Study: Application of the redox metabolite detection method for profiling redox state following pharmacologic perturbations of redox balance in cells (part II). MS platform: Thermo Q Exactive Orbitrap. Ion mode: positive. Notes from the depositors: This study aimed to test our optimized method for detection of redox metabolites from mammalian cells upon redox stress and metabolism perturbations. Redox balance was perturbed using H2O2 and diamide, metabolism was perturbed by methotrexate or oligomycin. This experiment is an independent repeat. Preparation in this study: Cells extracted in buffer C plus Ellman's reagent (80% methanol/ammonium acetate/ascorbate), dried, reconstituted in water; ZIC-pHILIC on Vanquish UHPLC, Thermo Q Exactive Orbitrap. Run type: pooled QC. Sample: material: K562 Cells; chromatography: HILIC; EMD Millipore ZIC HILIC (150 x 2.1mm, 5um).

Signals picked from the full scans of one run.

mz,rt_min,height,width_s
179.064,12.10,2.9e4,11
257.153,12.14,1.1e5,15
547.972,12.14,8.2e4,24
240.956,12.14,5.8e4,13
523.972,12.14,5.8e4,20
310.008,12.14,5.3e4,9
199.930,12.14,4.8e4,15
438.379,12.14,4.6e4,33
197.154,12.14,4.4e4,18
239.922,12.14,4.4e4,13
297.906,12.14,3.5e4,9
157.122,12.14,3.2e4,50
113.964,12.14,3.1e4,9
528.925,12.18,6.3e4,22
204.913,12.18,5.2e4,24
101.060,12.18,4.7e4,22
284.879,12.18,4.4e4,11
158.903,12.18,3.4e4,13
251.046,12.18,3.3e4,24
183.138,12.18,3.1e4,11
289.248,12.18,3.0e4,28
100.039,12.18,2.9e4,22
685.202,12.18,2.8e4,28
79.021,12.18,2.8e4,11
186.149,12.18,2.7e4,11
576.410,12.21,4.5e4,127
125.036,12.21,4.1e4,50
170.117,12.21,3.4e4,48
226.097,12.21,3.1e4,15
237.170,12.21,3.0e4,22
96.957,12.25,3.8e4,28
91.054,12.25,3.1e4,9
247.226,12.25,2.8e4,22
188.176,12.29,5.7e4,46
759.221,12.29,4.0e4,68
123.092,12.29,3.9e4,131
277.179,12.29,3.8e4,11
103.956,12.29,3.1e4,28
128.071,12.29,3.1e4,20
139.087,12.29,2.9e4,11
